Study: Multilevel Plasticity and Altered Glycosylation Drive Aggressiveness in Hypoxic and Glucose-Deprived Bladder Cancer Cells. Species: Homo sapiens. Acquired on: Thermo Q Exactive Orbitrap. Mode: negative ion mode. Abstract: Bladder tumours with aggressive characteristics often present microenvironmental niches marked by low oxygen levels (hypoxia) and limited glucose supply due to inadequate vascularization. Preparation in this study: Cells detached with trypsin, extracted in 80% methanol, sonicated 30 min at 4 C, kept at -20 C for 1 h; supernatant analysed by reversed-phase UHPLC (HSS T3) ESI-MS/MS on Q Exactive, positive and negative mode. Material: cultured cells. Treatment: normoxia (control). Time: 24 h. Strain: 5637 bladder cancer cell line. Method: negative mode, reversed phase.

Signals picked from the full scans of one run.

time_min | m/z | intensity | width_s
16.49 | 327.8488 | 6.8e4 | 15
16.53 | 505.8024 | 8.2e4 | 13
16.53 | 246.8647 | 6.4e4 | 15
16.53 | 277.9047 | 6.4e4 | 11
16.55 | 266.8860 | 7.1e4 | 24
16.57 | 188.8530 | 7.7e4 | 70
16.57 | 310.8720 | 7.3e4 | 56
16.66 | 178.9710 | 2.3e5 | 24
16.66 | 100.9525 | 7.9e4 | 11
16.66 | 521.7756 | 7.6e4 | 46
16.66 | 82.9531 | 7.1e4 | 56
16.66 | 289.8546 | 6.6e4 | 32
16.66 | 151.9041 | 6.4e4 | 20
16.66 | 201.9242 | 5.8e4 | 19
16.69 | 178.9531 | 9.6e4 | 9
16.69 | 289.9384 | 6.1e4 | 16
16.69 | 583.7456 | 6.1e4 | 9
16.71 | 178.9906 | 3.0e5 | 25
16.71 | 96.9643 | 7.4e4 | 19
16.71 | 115.9198 | 6.8e4 | 22
16.73 | 104.9198 | 5.8e4 | 7
16.75 | 169.0866 | 6.2e4 | 21
16.77 | 178.9629 | 2.6e5 | 20
16.77 | 302.8993 | 6.5e4 | 32
16.80 | 78.9579 | 6.9e4 | 28
16.80 | 136.8715 | 6.4e4 | 20
16.80 | 365.8851 | 6.0e4 | 24
16.82 | 150.9919 | 1.3e5 | 38
16.82 | 174.9686 | 7.4e4 | 30
16.82 | 320.9029 | 7.0e4 | 28
16.82 | 153.9814 | 6.2e4 | 16
16.82 | 242.9175 | 5.9e4 | 13
16.82 | 358.9739 | 5.6e4 | 16
16.84 | 178.9928 | 2.4e5 | 7
16.84 | 207.9488 | 8.8e4 | 23
16.84 | 309.8608 | 7.0e4 | 44
16.84 | 174.8650 | 6.2e4 | 12
16.84 | 121.9059 | 5.8e4 | 17
16.86 | 296.8406 | 6.2e4 | 20
16.86 | 198.9065 | 5.8e4 | 8
